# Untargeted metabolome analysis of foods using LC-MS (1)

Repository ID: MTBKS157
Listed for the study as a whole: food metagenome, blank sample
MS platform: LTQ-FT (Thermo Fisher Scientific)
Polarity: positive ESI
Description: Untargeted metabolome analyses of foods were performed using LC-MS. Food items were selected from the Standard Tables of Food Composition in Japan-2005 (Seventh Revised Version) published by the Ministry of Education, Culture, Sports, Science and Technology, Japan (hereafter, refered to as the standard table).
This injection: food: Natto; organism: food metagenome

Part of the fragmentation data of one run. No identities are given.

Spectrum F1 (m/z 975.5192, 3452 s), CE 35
- STRONG, >40%: 712.471, 730.391, 843.423, 844.398
- MEDIUM, 10-40%: 544.282, 678.372, 713.471, 731.391, 825.397, 956.566, 957.513
- WEAK, <10%: 537.276, 545.345, 565.126, 581.493, 650.282, 651.322, 679.410, 798.261, 815.275, 826.465, 938.343

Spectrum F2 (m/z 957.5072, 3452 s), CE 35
- STRONG, >40%: 827.468
- MEDIUM, 10-40%: 402.712, 405.119, 553.335, 558.303, 641.411, 680.151, 714.448, 730.297, 777.253, 792.834, 809.213, 826.276, 844.174, 877.137, 878.402, 905.174, 916.807, 930.395, 935.569, 939.802, 940.759

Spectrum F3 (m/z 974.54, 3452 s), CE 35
- STRONG, >40%: 730.361, 843.396
- MEDIUM, 10-40%: 544.398, 678.362, 712.419, 825.368, 956.531
- WEAK, <10%: 351.100, 537.131, 565.314, 581.455, 650.277, 684.274, 702.469, 791.499, 797.423, 815.408, 938.287

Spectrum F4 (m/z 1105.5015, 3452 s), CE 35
- STRONG, >40%: 931.272, 932.278, 958.246, 975.362, 976.399, 1089.492
- MEDIUM, 10-40%: 633.614, 734.417, 903.331, 904.546, 929.604, 947.364, 960.890, 974.396, 979.419, 1015.975, 1072.604, 1088.518
- WEAK, <10%: 930.464, 992.559, 1037.087, 1068.927

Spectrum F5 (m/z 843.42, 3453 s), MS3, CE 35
- STRONG, >40%: 650.406, 678.343, 825.498
- MEDIUM, 10-40%: 537.276, 581.422, 615.400, 696.448, 728.441, 730.392, 798.314, 815.384
- WEAK, <10%: 413.228, 468.494, 526.252, 544.216, 565.323, 570.419, 675.264, 700.440, 712.286, 797.301, 799.595

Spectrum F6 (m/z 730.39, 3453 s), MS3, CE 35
- STRONG, >40%: 537.320, 565.266, 712.323
- MEDIUM, 10-40%: 351.153, 468.466, 544.318, 571.562, 684.270, 685.477, 702.350
- WEAK, <10%: 245.028, 448.114, 509.096, 520.364, 526.306, 572.305, 583.384, 588.115, 614.732, 615.447, 617.513, 686.525

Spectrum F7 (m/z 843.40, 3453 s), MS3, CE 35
- STRONG, >40%: 650.437, 678.430, 815.552, 825.376
- MEDIUM, 10-40%: 537.261, 581.404, 615.319, 696.530, 728.640, 730.476, 797.668
- WEAK, <10%: 351.262, 413.111, 468.252, 526.359, 565.268, 587.428, 712.362, 780.424, 797.066, 798.373, 799.565

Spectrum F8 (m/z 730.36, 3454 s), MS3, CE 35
- STRONG, >40%: 537.330, 565.160
- MEDIUM, 10-40%: 351.260, 468.377, 544.399, 571.471, 684.235, 685.025, 702.454, 712.256
- WEAK, <10%: 401.408, 413.092, 429.343, 448.312, 449.145, 517.363, 520.385, 526.174, 570.375, 583.461, 615.397, 686.547

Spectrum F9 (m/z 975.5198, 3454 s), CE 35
- STRONG, >40%: 730.370, 843.444
- MEDIUM, 10-40%: 544.315, 678.355, 712.393, 731.400, 825.347, 844.501, 956.515
- WEAK, <10%: 537.233, 565.385, 581.463, 650.193, 679.353, 713.446, 791.201, 798.406, 815.434, 826.518, 938.560, 957.578

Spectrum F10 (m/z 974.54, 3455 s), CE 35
- STRONG, >40%: 730.364, 843.404
- MEDIUM, 10-40%: 544.413, 678.395, 712.426, 825.440, 956.598
- WEAK, <10%: 431.189, 537.260, 565.298, 581.376, 650.385, 684.179, 702.393, 791.343, 797.254, 815.456, 938.588

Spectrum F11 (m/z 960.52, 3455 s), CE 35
- STRONG, >40%: 817.680, 917.624, 930.326, 942.667
- MEDIUM, 10-40%: 456.188, 501.366, 657.390, 681.568, 685.533, 714.588, 779.794, 795.410, 829.570, 842.851, 844.991, 851.315, 873.438, 886.276, 894.498, 898.451, 918.661, 941.393

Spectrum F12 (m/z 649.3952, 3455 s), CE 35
- STRONG, >40%: 508.252, 617.283, 631.358
- MEDIUM, 10-40%: 261.306, 345.317, 353.177, 431.427, 504.545, 506.242, 581.484, 613.356, 621.613, 624.546
- WEAK, <10%: 287.122, 370.148, 388.323, 423.386, 445.297, 478.868, 518.698, 552.144, 566.900

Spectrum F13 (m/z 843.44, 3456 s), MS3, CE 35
- STRONG, >40%: 650.305, 678.310, 825.432
- MEDIUM, 10-40%: 537.227, 581.385, 615.444, 696.505, 728.475, 730.321, 797.270, 798.388, 815.428
- WEAK, <10%: 351.127, 429.293, 468.307, 528.222, 565.302, 570.222, 587.417, 712.294, 780.239, 799.586

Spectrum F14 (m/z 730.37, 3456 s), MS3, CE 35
- STRONG, >40%: 537.225, 565.274, 712.277
- MEDIUM, 10-40%: 351.273, 468.235, 526.285, 544.200, 684.243, 685.276, 702.472
- WEAK, <10%: 401.220, 429.371, 448.214, 492.323, 509.179, 571.769, 583.351, 587.299, 615.351, 667.183, 686.525, 713.557

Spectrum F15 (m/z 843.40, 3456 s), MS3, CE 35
- STRONG, >40%: 650.417, 678.396, 825.396
- MEDIUM, 10-40%: 537.138, 581.432, 615.334, 696.468, 712.437, 728.504, 730.353, 797.366, 798.566, 815.525
- WEAK, <10%: 351.198, 401.188, 429.399, 528.192, 587.289, 599.306, 683.546, 799.634, 814.842

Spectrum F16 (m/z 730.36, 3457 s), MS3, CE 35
- STRONG, >40%: 537.291, 565.222, 712.342
- MEDIUM, 10-40%: 351.145, 526.379, 544.336, 571.395, 615.361, 684.418, 685.372, 702.483
- WEAK, <10%: 316.406, 401.283, 429.273, 431.257, 468.392, 498.153, 509.279, 520.303, 583.244, 667.403, 686.601

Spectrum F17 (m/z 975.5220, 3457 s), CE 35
- STRONG, >40%: 730.384, 843.401
- MEDIUM, 10-40%: 544.340, 678.309, 712.420, 825.369, 844.454, 956.493
- WEAK, <10%: 537.213, 565.207, 581.354, 650.357, 679.378, 684.330, 713.521, 731.383, 791.354, 797.308, 815.403, 826.428, 938.510, 957.587

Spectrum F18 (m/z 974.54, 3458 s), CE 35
- STRONG, >40%: 730.383, 843.406
- MEDIUM, 10-40%: 544.291, 678.329, 712.386, 825.444, 956.570
- WEAK, <10%: 537.217, 565.163, 581.404, 650.197, 684.332, 702.346, 791.388, 797.354, 815.397, 938.409

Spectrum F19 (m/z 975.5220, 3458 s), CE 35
- STRONG, >40%: 731.396, 843.833, 844.484
- MEDIUM, 10-40%: 679.304, 712.567, 713.489, 730.396, 732.381, 826.279, 845.503, 957.504
- WEAK, <10%: 538.274, 544.341, 545.320, 565.199, 566.200, 651.254, 678.393, 680.431, 714.483, 827.383, 958.579

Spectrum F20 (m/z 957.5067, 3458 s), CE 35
- STRONG, >40%: 697.522, 715.434, 794.487, 812.112, 827.495, 828.452, 940.762, 941.676
- MEDIUM, 10-40%: 596.383, 615.351, 631.201, 632.029, 755.639, 786.806, 793.395, 810.501, 826.690, 845.497, 867.165, 869.524, 914.596, 923.538

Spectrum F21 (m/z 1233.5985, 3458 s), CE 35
- STRONG, >40%: 585.389, 627.183, 748.387, 825.353, 902.749, 1001.733, 1029.472, 1033.476, 1067.695, 1089.393, 1115.931, 1119.940, 1147.695, 1175.091, 1185.285, 1189.225, 1214.686, 1215.650
- MEDIUM, 10-40%: 770.604, 783.620, 1085.170, 1143.848

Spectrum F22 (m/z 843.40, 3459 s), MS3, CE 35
- STRONG, >40%: 650.389, 678.333, 825.531
- MEDIUM, 10-40%: 537.197, 581.386, 587.491, 615.443, 696.367, 712.326, 728.527, 730.423, 797.387, 798.427, 815.432
- WEAK, <10%: 351.242, 401.244, 429.190, 468.265, 528.444, 599.409, 799.581, 824.901

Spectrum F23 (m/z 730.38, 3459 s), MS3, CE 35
- STRONG, >40%: 537.223, 565.329, 712.284
- MEDIUM, 10-40%: 351.118, 544.245, 615.532, 684.301, 685.398, 702.437
- WEAK, <10%: 316.275, 420.087, 429.290, 468.187, 498.310, 517.021, 526.207, 559.863, 572.476, 583.344, 617.380, 686.464, 713.526

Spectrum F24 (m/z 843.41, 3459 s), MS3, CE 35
- STRONG, >40%: 537.323, 650.326, 678.357, 815.555, 825.479
- MEDIUM, 10-40%: 581.435, 615.399, 712.430, 728.538, 730.461, 797.242, 798.171
- WEAK, <10%: 351.311, 429.304, 468.464, 565.156, 612.450, 657.508, 675.436, 696.488, 798.837, 799.625

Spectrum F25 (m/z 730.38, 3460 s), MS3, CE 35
- STRONG, >40%: 537.352, 565.303, 712.307
- MEDIUM, 10-40%: 351.127, 544.404, 583.446, 684.371, 685.262, 702.331
- WEAK, <10%: 379.306, 401.079, 413.211, 429.319, 447.460, 448.170, 468.301, 492.226, 526.320, 571.350, 615.289, 667.337, 686.420

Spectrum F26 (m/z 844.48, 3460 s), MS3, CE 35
- STRONG, >40%: 650.412, 651.269, 679.302, 826.440
- MEDIUM, 10-40%: 351.168, 537.225, 538.347, 615.600, 616.473, 678.256, 697.444, 729.496, 730.556, 731.496, 798.294, 816.431
- WEAK, <10%: 429.363, 469.147, 571.435, 582.480, 696.750, 728.755

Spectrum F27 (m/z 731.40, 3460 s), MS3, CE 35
- STRONG, >40%: 537.241, 538.216, 566.327, 713.436
- MEDIUM, 10-40%: 351.130, 352.290, 545.404, 565.106, 572.329, 616.462, 685.296, 686.457, 687.688, 703.360, 712.771
- WEAK, <10%: 469.323, 493.345, 526.253, 527.369, 544.479, 584.595, 598.366

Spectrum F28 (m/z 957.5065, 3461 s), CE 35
- STRONG, >40%: 828.565, 923.444
- MEDIUM, 10-40%: 359.330, 394.897, 541.415, 552.333, 598.024, 641.432, 662.426, 695.488, 697.485, 700.169, 723.125, 743.527, 787.546, 811.620, 835.521, 884.289, 889.224, 893.558, 907.005, 916.518

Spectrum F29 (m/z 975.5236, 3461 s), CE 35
- STRONG, >40%: 731.432, 844.430
- MEDIUM, 10-40%: 545.346, 679.277, 712.500, 713.446, 730.376, 732.455, 826.267, 843.530, 845.402, 957.511, 958.492
- WEAK, <10%: 544.291, 566.216, 650.539, 678.416, 714.485, 792.402, 799.458, 825.211, 939.445

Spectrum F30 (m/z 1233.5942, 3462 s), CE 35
- STRONG, >40%: 678.334, 843.316, 1044.485, 1045.468, 1067.685, 1103.281, 1120.547, 1121.767, 1123.462, 1203.381, 1215.754
- MEDIUM, 10-40%: 579.518, 652.274, 804.616, 866.638, 913.267, 998.722, 1015.545, 1030.633, 1052.731, 1100.606, 1181.336

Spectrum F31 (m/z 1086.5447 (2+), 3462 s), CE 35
- STRONG, >40%: 1864.301, 1923.942, 1968.876, 1975.923, 1998.462
- MEDIUM, 10-40%: 1896.451, 1908.658, 1920.725, 1927.005, 1929.262, 1949.584, 1959.200, 1960.273, 1967.097, 1972.188, 1974.765, 1979.941, 1983.345, 1996.821
- WEAK, <10%: 1877.032, 1936.732, 1950.976

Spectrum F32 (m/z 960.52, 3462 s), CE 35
- STRONG, >40%: 795.371, 811.513, 942.546
- MEDIUM, 10-40%: 569.300, 616.221, 624.754, 625.650, 678.950, 680.484, 756.672, 783.420, 790.254, 812.928, 828.498, 832.827, 843.530, 859.847, 893.588, 917.957, 938.085, 943.191, 944.162

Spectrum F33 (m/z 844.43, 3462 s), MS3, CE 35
- STRONG, >40%: 651.278, 679.280, 826.493
- MEDIUM, 10-40%: 429.148, 537.364, 538.281, 566.257, 582.407, 616.429, 650.214, 678.194, 696.539, 728.409, 729.456, 731.466, 798.314, 815.956, 816.571
- WEAK, <10%: 572.609, 697.577, 713.086, 799.471

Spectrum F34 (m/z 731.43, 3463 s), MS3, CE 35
- STRONG, >40%: 537.321, 538.304, 566.193
- MEDIUM, 10-40%: 351.174, 468.767, 565.104, 616.173, 685.279, 686.290, 703.146, 712.772, 713.548
- WEAK, <10%: 316.197, 351.986, 493.165, 510.304, 526.933, 545.423, 573.488, 583.451, 600.461, 644.267

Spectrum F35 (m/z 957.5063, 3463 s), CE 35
- STRONG, >40%: 786.507, 941.520
- MEDIUM, 10-40%: 441.228, 503.722, 534.119, 602.235, 628.164, 646.434, 679.635, 681.429, 698.398, 699.525, 714.768, 728.111, 750.237, 827.431, 837.412, 915.414, 925.486
- WEAK, <10%: 596.537, 695.372, 928.531

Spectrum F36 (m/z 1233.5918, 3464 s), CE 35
- STRONG, >40%: 1059.814, 1163.180
- MEDIUM, 10-40%: 524.885, 583.294, 617.266, 706.538, 737.563, 989.262, 1002.586, 1154.979

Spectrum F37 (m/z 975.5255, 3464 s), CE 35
- STRONG, >40%: 731.395, 844.494, 845.428
- MEDIUM, 10-40%: 545.369, 679.281, 713.430, 714.531, 730.343, 732.330, 826.430, 843.487, 957.489, 958.516
- WEAK, <10%: 544.349, 565.262, 566.303, 678.240, 680.411, 686.466, 712.361, 827.475, 939.756

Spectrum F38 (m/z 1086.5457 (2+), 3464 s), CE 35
- STRONG, >40%: 1939.703, 1944.411, 1957.599, 1960.059, 1964.320, 1970.895
- MEDIUM, 10-40%: 1862.996, 1865.488, 1935.646, 1953.644, 1962.591, 1973.996, 1978.271, 1986.289, 1988.529, 1995.287, 1996.802, 1998.709
- WEAK, <10%: 1760.788, 1853.539, 1968.443, 1980.595

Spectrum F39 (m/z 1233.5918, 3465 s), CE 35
- STRONG, >40%: 1160.253, 1164.802
- MEDIUM, 10-40%: 531.414, 557.188, 742.141, 944.348, 1095.670, 1173.652, 1208.957, 1212.090, 1216.697
- WEAK, <10%: 426.335, 598.437, 653.270, 743.646, 794.048, 823.182, 856.496, 1172.111, 1181.317, 1214.093, 1215.598

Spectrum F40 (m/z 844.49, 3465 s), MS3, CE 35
- STRONG, >40%: 650.280, 651.242, 678.503, 679.346, 816.456, 826.392
- MEDIUM, 10-40%: 526.389, 537.620, 538.422, 571.806, 581.381, 582.384, 615.578, 616.644, 713.226, 729.498, 797.970, 798.588, 827.540
- WEAK, <10%: 430.373, 544.255, 825.757

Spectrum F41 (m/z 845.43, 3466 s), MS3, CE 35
- STRONG, >40%: 617.314, 651.439, 652.454, 678.675, 679.575, 680.279, 730.548, 799.261, 800.433, 816.342, 826.421, 827.386
- MEDIUM, 10-40%: 469.323, 494.428, 538.232, 583.212, 615.528, 616.374, 640.403, 650.677, 714.172, 828.037

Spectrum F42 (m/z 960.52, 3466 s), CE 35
- STRONG, >40%: 698.384, 811.457, 813.687, 829.666, 841.010, 925.843, 941.781, 944.669
- MEDIUM, 10-40%: 513.318, 580.040, 616.234, 625.314, 642.631, 685.357, 715.169, 760.194, 783.330, 794.496, 807.829, 812.511, 903.719, 942.704

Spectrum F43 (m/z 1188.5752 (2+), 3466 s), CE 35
- STRONG, >40%: 1978.907, 1993.065, 1994.756
- MEDIUM, 10-40%: 1794.097, 1801.313, 1843.681, 1903.731, 1916.436, 1924.611, 1927.162, 1942.947, 1945.016, 1959.059, 1965.854, 1969.188, 1973.099, 1975.124, 1976.927, 1980.957, 1983.597, 1988.728, 1990.652

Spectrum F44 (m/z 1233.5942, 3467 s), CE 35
- STRONG, >40%: 995.284, 1005.727, 1015.579, 1021.254, 1069.221, 1098.083, 1129.973, 1207.110, 1212.801, 1217.281
- MEDIUM, 10-40%: 403.255, 544.464, 736.668, 826.728, 950.825, 975.698, 998.344, 1019.453, 1119.226, 1159.779, 1167.760, 1215.998

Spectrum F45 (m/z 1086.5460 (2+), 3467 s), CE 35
- STRONG, >40%: 1837.935, 1936.694, 1978.216, 1981.344, 1982.059, 1986.151, 1989.258, 1998.559
- MEDIUM, 10-40%: 1864.383, 1921.326, 1934.745, 1942.792, 1948.327, 1951.012, 1954.751, 1965.866, 1974.938, 1979.996, 1983.263, 1988.623, 1993.515, 1999.483

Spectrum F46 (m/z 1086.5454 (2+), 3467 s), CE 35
- STRONG, >40%: 1846.784, 1948.918, 1999.883
- MEDIUM, 10-40%: 1861.755, 1895.975, 1920.185, 1946.343, 1949.876, 1979.885, 1982.905, 1984.054, 1987.475
- WEAK, <10%: 1840.650, 1869.436, 1887.969, 1898.698, 1913.345, 1954.165, 1961.961, 1971.500, 1992.314, 1997.346

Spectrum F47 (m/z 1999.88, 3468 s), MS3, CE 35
- STRONG, >40%: 1994.907
- WEAK, <10%: 1995.728, 1997.156

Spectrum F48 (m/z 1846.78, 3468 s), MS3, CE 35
- STRONG, >40%: 1830.064
- MEDIUM, 10-40%: 1820.068, 1821.946, 1823.684
- WEAK, <10%: 1713.233, 1752.246, 1810.186, 1833.494

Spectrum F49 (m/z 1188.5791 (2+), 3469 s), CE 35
- STRONG, >40%: 1987.437
- MEDIUM, 10-40%: 1869.117, 1937.025, 1957.989, 1962.334, 1976.274, 1983.460, 1998.532
- WEAK, <10%: 1801.244, 1825.523, 1913.854, 1923.625, 1926.315, 1930.441, 1955.082, 1966.880, 1978.400, 1979.390, 1982.578, 1985.925, 1990.338, 1992.875

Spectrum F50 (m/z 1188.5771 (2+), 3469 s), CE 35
- STRONG, >40%: 1882.541, 1968.500, 1992.832
- MEDIUM, 10-40%: 1847.788, 1870.184, 1899.004, 1916.396, 1918.015, 1929.025, 1933.905, 1937.677, 1959.488, 1967.496, 1975.550, 1996.437, 1997.184, 1998.219
- WEAK, <10%: 1768.599, 1920.939, 1932.833, 1955.716, 1987.636

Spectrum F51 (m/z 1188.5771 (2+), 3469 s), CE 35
- STRONG, >40%: 1988.819
- MEDIUM, 10-40%: 1925.177, 1949.907, 1965.619, 1972.396, 1974.546, 1978.082, 1980.528, 1987.660, 1991.572, 1992.721, 1999.285
- WEAK, <10%: 1918.117, 1919.002, 1935.373, 1938.034, 1943.226, 1947.123, 1954.193, 1981.983, 1984.793, 1997.778

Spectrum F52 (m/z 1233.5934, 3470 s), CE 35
- STRONG, >40%: 992.046, 1010.530
- MEDIUM, 10-40%: 698.606, 1032.251, 1095.093

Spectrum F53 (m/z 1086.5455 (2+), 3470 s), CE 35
- STRONG, >40%: 1868.093, 1914.698, 1927.580, 1929.018, 1946.379, 1978.506, 1985.836, 1990.854
- MEDIUM, 10-40%: 1700.528, 1792.381, 1855.182, 1922.336, 1932.925, 1945.267, 1948.842, 1951.183, 1960.373, 1968.705, 1973.144, 1975.833, 1977.591, 1999.549

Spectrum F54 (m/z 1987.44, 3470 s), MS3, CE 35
- STRONG, >40%: 1906.495, 1985.612
- MEDIUM, 10-40%: 1802.479, 1847.407, 1921.241, 1936.816, 1951.317, 1952.054, 1959.695, 1974.923
- WEAK, <10%: 1836.323, 1863.570, 1866.960, 1895.428, 1922.306, 1927.231, 1934.232, 1944.160, 1947.105, 1957.493, 1968.179, 1987.430

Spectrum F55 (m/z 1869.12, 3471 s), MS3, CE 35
- STRONG, >40%: 1697.873, 1748.634, 1833.373
- MEDIUM, 10-40%: 1781.314, 1784.356, 1804.569, 1819.950, 1854.528
- WEAK, <10%: 1415.374, 1578.421, 1601.504, 1774.849, 1793.652, 1801.799, 1821.303, 1828.050, 1831.995, 1838.656, 1839.457, 1853.851, 1860.988, 1863.371

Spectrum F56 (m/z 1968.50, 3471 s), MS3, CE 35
- STRONG, >40%: 1939.069, 1954.488
- MEDIUM, 10-40%: 1855.337, 1909.084, 1927.181
- WEAK, <10%: 1852.802, 1860.747, 1864.925, 1893.844, 1897.094, 1907.406, 1937.218, 1945.081, 1951.338, 1953.309, 1955.703, 1957.881, 1959.324, 1960.145, 1962.423, 1963.301, 1964.687

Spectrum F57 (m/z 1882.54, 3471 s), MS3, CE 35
- STRONG, >40%: 1853.062, 1871.685
- MEDIUM, 10-40%: 1816.224, 1858.327
- WEAK, <10%: 1743.052, 1806.720, 1814.091, 1818.506, 1842.085, 1848.406, 1855.040, 1876.995, 1880.848

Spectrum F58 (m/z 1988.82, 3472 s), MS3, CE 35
- STRONG, >40%: 1880.858, 1948.111, 1951.779, 1962.623, 1985.629
- MEDIUM, 10-40%: 1827.469, 1832.247, 1894.659, 1922.917, 1928.689, 1956.989, 1969.844, 1972.640, 1976.332
- WEAK, <10%: 1760.267, 1838.753, 1867.351, 1887.297, 1888.688, 1907.144, 1934.077, 1945.642

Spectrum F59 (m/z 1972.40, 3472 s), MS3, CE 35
- STRONG, >40%: 1937.982, 1946.980, 1957.932
- MEDIUM, 10-40%: 1855.875, 1884.025, 1891.509, 1952.045, 1960.146, 1966.579, 1967.628
- WEAK, <10%: 1701.984, 1712.470, 1805.171, 1878.014, 1898.966, 1901.561, 1907.345, 1913.868, 1922.496, 1936.746, 1942.942, 1962.433

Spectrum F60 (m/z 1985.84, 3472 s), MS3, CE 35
- STRONG, >40%: 1809.280, 1942.802
- MEDIUM, 10-40%: 1829.852, 1886.331, 1899.733, 1901.487, 1923.312, 1936.370, 1947.792, 1952.175, 1953.267, 1955.554, 1962.288, 1964.443, 1973.270, 1979.064, 1980.198, 1980.960, 1983.651
- WEAK, <10%: 1857.396, 1929.058, 1959.405

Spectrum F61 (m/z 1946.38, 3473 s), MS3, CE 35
- STRONG, >40%: 1929.163, 1940.015
- MEDIUM, 10-40%: 1752.502, 1886.053, 1905.638, 1941.656
- WEAK, <10%: 1732.300, 1815.374, 1824.418, 1854.680, 1856.693, 1867.171, 1871.086, 1901.151, 1909.687, 1913.558, 1925.304, 1926.232, 1931.163, 1936.831, 1942.988

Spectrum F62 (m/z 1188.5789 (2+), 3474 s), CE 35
- STRONG, >40%: 1939.719, 1967.072, 1980.990, 1981.843
- MEDIUM, 10-40%: 1769.015, 1799.702, 1900.276, 1923.107, 1941.176, 1946.489, 1960.289, 1964.449, 1965.981, 1993.529, 1996.729
- WEAK, <10%: 1809.856, 1948.395, 1970.110, 1976.361, 1980.112, 1991.215, 1994.547

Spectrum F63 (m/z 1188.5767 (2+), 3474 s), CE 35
- STRONG, >40%: 1908.426, 1977.673, 1993.030
- MEDIUM, 10-40%: 1891.345, 1948.395, 1984.000, 1994.040, 1995.038, 1999.333
- WEAK, <10%: 1780.207, 1855.021, 1859.543, 1867.414, 1953.829, 1956.116, 1959.340, 1964.620, 1969.568, 1970.593, 1971.825, 1983.219, 1990.862
